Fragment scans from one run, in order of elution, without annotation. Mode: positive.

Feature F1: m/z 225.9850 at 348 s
strong (>30%): 182.093 183.100 196.116 197.110 210.123 210.137 211.139
medium (5-30%): 69.072 95.029 99.015 116.062 126.047 147.128 156.087 179.012 179.071 184.123 185.123 195.130 198.123 224.048 224.145

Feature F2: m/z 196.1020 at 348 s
strong (>30%): 82.033 114.055
medium (5-30%): 72.044 72.940 72.946 82.027 83.024 92.026 96.090 113.961 113.973 114.064 115.066 129.071 140.057 153.070 167.094 169.072 181.087 182.071 190.156
weak (<5%): 124.078

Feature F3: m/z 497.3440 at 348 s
strong (>30%): 114.088 114.095 207.068 210.150 229.048 265.109 268.210 296.250 324.767 341.247 375.041 397.115 489.275
medium (5-30%): 196.170 215.135 325.256 331.075 333.268 340.248 352.787 361.211 457.112

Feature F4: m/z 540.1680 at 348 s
strong (>30%): 114.093 145.071 210.148 228.160 341.244 485.699
medium (5-30%): 96.090 149.027 182.160 210.165 213.196 268.216 302.757 303.240 322.253 324.765 332.253 340.135 353.795 358.273 362.785 499.251

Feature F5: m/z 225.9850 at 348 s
strong (>30%): 185.130 196.111 196.121 197.116 210.123 210.133
medium (5-30%): 65.032 65.041 79.058 83.095 98.962 99.002 107.046 128.064 138.959 146.097 183.097 184.119 196.129 210.154 211.134 223.088

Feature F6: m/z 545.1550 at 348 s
strong (>30%): 207.065 355.081
medium (5-30%): 149.023 250.071 297.039 356.085 444.129
weak (<5%): 88.040 102.056 189.055 208.070

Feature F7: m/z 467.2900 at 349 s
strong (>30%): 266.249 284.258
medium (5-30%): 285.262
weak (<5%): 267.256

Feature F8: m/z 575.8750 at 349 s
strong (>30%): 149.029 179.032 207.066 229.046 229.055 265.111 308.145 335.214 338.226 340.262 370.173 388.220 402.120 454.336 457.089 462.227 489.149 491.401 492.764 522.233 549.416 557.270

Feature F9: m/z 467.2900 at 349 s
strong (>30%): 266.249 284.259
medium (5-30%): 267.253 285.263

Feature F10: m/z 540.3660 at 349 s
strong (>30%): 114.091 114.095 175.158 205.090 210.148 210.162 228.161 276.727 309.257 324.755 332.230 341.250 352.209 367.958 397.310 415.750 419.064 425.332 437.359 441.098 457.987 523.392

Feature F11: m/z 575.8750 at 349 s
strong (>30%): 207.070 236.190 265.113 360.735 403.098 410.987 457.367 504.401 558.279
medium (5-30%): 126.092 133.088 161.108 179.032 189.049 234.151 251.092 375.116 386.724 397.294 418.327 441.259 566.932

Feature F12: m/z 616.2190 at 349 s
strong (>30%): 580.220 598.232
medium (5-30%): 108.048 208.136 400.693 581.233 599.225 599.252 616.215
weak (<5%): 108.084 190.124 207.062 363.121 384.217 488.027 535.353 581.205 594.883

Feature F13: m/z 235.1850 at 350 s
strong (>30%): 136.107 136.114 153.141
medium (5-30%): 79.060 83.091 91.052 105.071 119.087 126.127 133.102 136.068 136.125 137.038 137.115 142.078 191.081 207.094 207.106 219.104 220.108 220.117 221.121

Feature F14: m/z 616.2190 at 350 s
strong (>30%): 580.217 598.226 599.236
medium (5-30%): 207.067 208.144 581.220 616.227
weak (<5%): 89.062 108.084 185.145 279.091 365.239 413.125 520.238 542.271 580.251 581.246

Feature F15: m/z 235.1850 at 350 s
strong (>30%): 136.113
medium (5-30%): 91.056 107.085 107.094 111.097 119.085 133.103 136.052 137.116 143.084 153.136 153.147 154.141 154.153
weak (<5%): 56.053 109.066 128.966 151.038 177.083 217.162 220.112 220.137

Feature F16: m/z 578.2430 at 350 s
strong (>30%): 207.064 269.095 270.083 296.103 314.120 332.124 333.130 461.183 462.186
medium (5-30%): 249.129 286.127 296.114 302.155 315.116 358.174 385.193 388.174 388.294 413.167 471.200 476.096 566.910

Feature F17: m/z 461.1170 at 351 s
strong (>30%): 207.067 265.108
medium (5-30%): 149.023 149.030 157.051 266.112
weak (<5%): 189.054 215.091 287.091

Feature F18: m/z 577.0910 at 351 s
strong (>30%): 114.099 149.026 207.061 215.092 219.173 228.165 229.047 265.106 304.136 319.079 325.265 327.291 341.244 363.071 397.141 397.298 403.101 443.157 447.995 450.664 559.294 559.809

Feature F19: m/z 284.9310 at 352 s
strong (>30%): 98.985
medium (5-30%): 98.995 109.989 111.018 111.087 125.000 133.068 133.106 141.079 149.067 160.981 162.058 181.100 183.014 188.059 193.029 203.116 217.158 240.139 242.145 266.265 268.215

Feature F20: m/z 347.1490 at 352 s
strong (>30%): 131.058 149.027 160.076 165.103 167.082 172.090 183.117 188.146 217.110 218.114 231.096 265.192 272.109 289.121
medium (5-30%): 121.027 133.099 145.110 157.067 199.188 202.094 231.082 248.138

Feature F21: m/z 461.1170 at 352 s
strong (>30%): 149.025 207.066 265.107
medium (5-30%): 157.053 189.058 215.093 247.060 266.115 287.089

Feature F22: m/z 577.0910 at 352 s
strong (>30%): 114.094 149.025 207.063 207.074 215.059 228.152 229.047 229.063 265.107 265.118 268.218 322.081 363.069 405.318 461.155 463.253 480.702 559.429
medium (5-30%): 140.108 210.148 265.095 439.366

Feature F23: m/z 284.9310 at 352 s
strong (>30%): 98.983 98.991
medium (5-30%): 63.002 80.975 105.076 129.074 140.070 147.125 149.028 155.081 160.973 163.008 167.086 173.137 175.065 177.131 181.102 213.195 226.088 257.087 257.145 271.100

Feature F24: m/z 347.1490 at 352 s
strong (>30%): 79.995 105.033 123.092 123.102 149.025 221.126 231.086 248.157 265.192 265.950 289.131 329.183
medium (5-30%): 105.027 165.109 219.106 230.082 239.156 258.099 260.187 303.198 307.089 309.250

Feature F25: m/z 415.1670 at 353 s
strong (>30%): 299.109 343.140
medium (5-30%): 100.113 114.092 223.064 225.068 228.167 233.093 270.233 283.107 283.121 297.128 297.142 299.126 315.128 334.140 344.142 355.758 357.135 359.128 397.205 398.142

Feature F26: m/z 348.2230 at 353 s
strong (>30%): 220.170 248.166 302.250 330.242
medium (5-30%): 162.129 178.087 190.126 202.165 203.069 221.176 256.211 266.178 285.244 303.256 320.255 320.268
weak (<5%): 149.977 249.162 249.172 267.172 290.213 331.254

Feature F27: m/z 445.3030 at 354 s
strong (>30%): 114.091 277.241
medium (5-30%): 99.106 148.127 209.169 210.150 212.178 213.210 229.049 230.050 238.858 245.172 256.141 268.220 275.717 277.226 319.131 324.764 333.271 343.100 358.943 363.118

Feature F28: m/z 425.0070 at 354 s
strong (>30%): 96.046 100.117 112.081 114.089 134.063 161.142 171.006 183.090 185.052 204.979 226.144 228.166 229.041 229.051 230.051 252.175 265.110 285.249 298.194 326.282 365.191 379.221

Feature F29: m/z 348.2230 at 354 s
strong (>30%): 220.167 220.176 302.249
medium (5-30%): 206.157 221.177 248.166 266.178 285.247 303.246 303.259 320.252 320.267 330.239 330.254 331.245
weak (<5%): 162.129 202.166 205.150 220.189 230.157 247.159 285.261

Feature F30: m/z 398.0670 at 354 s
strong (>30%): 149.024 207.066
medium (5-30%): 114.092 150.029 208.072
weak (<5%): 182.162 212.167 277.075

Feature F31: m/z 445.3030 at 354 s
strong (>30%): 114.091 196.173 207.074 213.198 362.139 363.140
medium (5-30%): 155.129 197.178 207.064 209.168 210.148 220.182 226.198 228.153 256.239 266.208 279.125 323.162 333.274 404.104 429.167 437.307

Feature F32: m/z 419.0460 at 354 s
strong (>30%): 236.204
medium (5-30%): 110.981 149.022 149.029 155.132 189.056 206.120 207.069 208.169 213.073 234.191 237.205 238.136 247.055 255.166 266.219 277.066 324.160 331.220 359.288 366.724 373.210

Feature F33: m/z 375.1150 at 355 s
strong (>30%): 100.117 105.072 114.091 129.020 139.009 147.118 187.080 188.142 201.056 203.099 207.062 244.175 255.063 261.142 263.160 265.075 294.155
medium (5-30%): 139.001 197.038 197.046 245.145 291.198

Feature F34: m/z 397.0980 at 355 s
strong (>30%): 149.024 207.067
medium (5-30%): 114.093 129.058 277.069
weak (<5%): 207.148 266.215 311.141

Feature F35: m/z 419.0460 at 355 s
strong (>30%): 236.201
medium (5-30%): 100.121 110.973 115.044 149.036 152.108 206.117 207.065 209.086 216.075 237.209 247.046 247.067 252.064 253.193 271.091 272.208 277.854 316.121 319.196 323.293 333.058

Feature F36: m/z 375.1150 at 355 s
strong (>30%): 114.089 129.018 147.115 149.025 157.059 161.074 175.097 183.069 186.070 196.163 197.046 201.083 203.112 226.115 259.135 263.168 276.220 283.125 293.120 294.205 326.298 375.112

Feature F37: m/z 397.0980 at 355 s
strong (>30%): 149.025 207.066
medium (5-30%): 129.048 129.055 277.070
weak (<5%): 121.033 210.150 236.213 333.271 339.211

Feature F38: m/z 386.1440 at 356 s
strong (>30%): 207.068 286.087 304.100
medium (5-30%): 87.045 147.094 149.023 155.039 213.075 260.100 260.113 260.123 261.114 287.086 287.097 305.103 345.173
weak (<5%): 121.031 151.048 183.118 193.120 210.147 327.036

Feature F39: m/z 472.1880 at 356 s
strong (>30%): 390.134
medium (5-30%): 107.090 114.088 133.086 149.027 161.106 173.144 177.130 219.078 265.110 332.176 372.117 388.161 389.261 390.179 391.106 391.129 391.149 392.135 399.833 436.325 472.195

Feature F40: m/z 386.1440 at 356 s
strong (>30%): 207.066 213.073 260.109 286.090 304.099
medium (5-30%): 93.074 100.116 111.083 114.097 138.125 149.025 155.044 218.115 231.074 261.110 284.266 285.940 305.101 305.138 327.069 345.170 346.167

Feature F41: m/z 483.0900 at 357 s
strong (>30%): 114.089 114.096 207.063 215.050 229.047 229.058 300.252 363.064 363.077 367.113 385.109
medium (5-30%): 106.064 140.116 149.025 207.082 215.096 261.207 295.239 304.759 364.077 421.223 423.206

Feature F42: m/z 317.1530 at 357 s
strong (>30%): 235.107
medium (5-30%): 66.050 85.031 91.050 105.029 105.038 122.111 128.069 130.029 143.074 148.022 149.019 159.108 171.044 177.058 201.154 217.090 224.152 242.938 245.161 275.101 304.258

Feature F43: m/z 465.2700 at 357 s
strong (>30%): 282.243
medium (5-30%): 283.246 425.084 447.257
weak (<5%): 101.065 114.096 149.024 229.045 277.236 372.157 419.074 420.069

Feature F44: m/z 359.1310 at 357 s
strong (>30%): 166.125 186.050 186.057
medium (5-30%): 84.050 93.075 100.110 141.989 181.077 187.062 214.050 232.077 254.253 271.130 295.196 318.193
weak (<5%): 74.066 144.049 145.051 199.098 255.062 313.165 319.156

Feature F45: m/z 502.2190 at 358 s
strong (>30%): 265.108
medium (5-30%): 189.056 196.166 207.067 220.138 239.058 266.116
weak (<5%): 100.077 149.026 210.149 213.167 228.161 237.126 242.217 361.162 401.165 402.146 415.188 439.369 459.280

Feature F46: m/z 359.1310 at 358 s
strong (>30%): 186.056
medium (5-30%): 81.074 84.049 100.106 100.117 145.105 147.116 149.022 161.134 166.121 166.131 166.162 175.108 187.062 201.093 214.045 218.128 226.050 233.098 251.135 260.167 319.140

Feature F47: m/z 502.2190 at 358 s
strong (>30%): 207.067 265.106 265.117
medium (5-30%): 91.057 114.091 149.019 209.166 220.136 226.200 229.049 266.111 344.142 365.130 403.097 420.181 423.190
weak (<5%): 138.130 219.065 221.137 341.237 439.376 446.225

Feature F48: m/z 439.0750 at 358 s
strong (>30%): 193.051 247.059 291.083
medium (5-30%): 114.090 133.039 149.025 194.053 207.076 210.151 220.199 233.160 251.092 265.107 267.088 269.022 277.077 292.097 340.223
weak (<5%): 125.063 248.067 310.147 414.346

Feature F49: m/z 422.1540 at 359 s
strong (>30%): 149.024 207.066
medium (5-30%): 150.027 208.067
weak (<5%): 121.032 158.054 170.118

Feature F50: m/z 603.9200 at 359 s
strong (>30%): 114.092 207.068 228.158 265.107 395.221 416.336 434.352 460.983 531.397 594.923 595.422
medium (5-30%): 203.086 209.090 247.118 380.242 446.830 531.422 538.922 545.398 559.176 568.300 586.299

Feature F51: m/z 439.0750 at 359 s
strong (>30%): 193.050 291.085
medium (5-30%): 100.124 112.113 114.095 131.085 131.124 149.027 189.054 207.064 247.056 251.095 254.223 268.224 293.180 326.281 331.210 333.263 365.895 379.214 421.352
weak (<5%): 210.154

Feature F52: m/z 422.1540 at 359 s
strong (>30%): 149.024 207.065
weak (<5%): 120.066 121.028 121.108 211.137 230.223 276.174 281.142 305.047 381.193

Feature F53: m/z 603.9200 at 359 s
strong (>30%): 114.091 207.071 210.151 228.163 265.108 268.209 397.789 416.328 417.204 425.324 472.359 489.352 490.380 522.241 531.403 531.889 538.401 583.411 594.937 595.430 595.941 603.928

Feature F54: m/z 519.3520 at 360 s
strong (>30%): 207.065 229.050 265.107 459.227
medium (5-30%): 149.022 151.081 166.122 208.072 228.161 230.059 265.095 266.118 280.994 297.705 306.181 313.092 334.157 340.771 351.236 391.227 463.297 474.098

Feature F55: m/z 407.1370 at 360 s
strong (>30%): 229.069 229.078
medium (5-30%): 114.091 149.027 207.067 220.185 278.198 320.142
weak (<5%): 100.114 137.088 150.064 155.129 177.095 196.170 205.986 207.057 214.091 228.158 268.226 268.721 287.112 320.910

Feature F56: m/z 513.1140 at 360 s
strong (>30%): 87.049 99.047 99.083 114.089 165.129 203.075 207.065 221.102 247.019 265.112 348.820 351.136 359.808 363.189 371.242 427.206 428.068 431.216 439.366 472.152 495.185
medium (5-30%): 149.019

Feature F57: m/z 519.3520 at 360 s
strong (>30%): 149.025 207.066 229.047 277.108 296.242 297.166 367.967 379.001
medium (5-30%): 114.092 155.110 180.156 202.133 265.106 268.223 273.184 326.289 335.011 339.772 340.167 340.270 363.119 426.317

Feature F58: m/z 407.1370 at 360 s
strong (>30%): 229.071
medium (5-30%): 114.090 149.022 166.134 181.131 215.067 216.069 230.071 366.214 390.318 405.119
weak (<5%): 109.108 148.120 155.129 220.187 227.179 251.112 276.743 277.229 331.178 389.200 389.302

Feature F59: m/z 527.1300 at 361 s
strong (>30%): 149.022 207.064 265.106 281.103 303.085
medium (5-30%): 153.097 223.067 229.044 247.062 258.181 265.127 266.111 281.121 282.102 287.092 321.085 321.099 354.231 469.111
weak (<5%): 124.117 189.045 206.803

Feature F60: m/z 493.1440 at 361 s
strong (>30%): 265.108 269.099
medium (5-30%): 149.024 207.064 207.073 229.069 266.111
weak (<5%): 171.064 287.088

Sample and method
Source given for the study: cover crops
Preparation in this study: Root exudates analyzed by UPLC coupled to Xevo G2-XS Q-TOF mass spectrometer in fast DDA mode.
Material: root exudate
Project: CoverCrop RootExudates LCMS/MS DDA
Keywords: cover crops
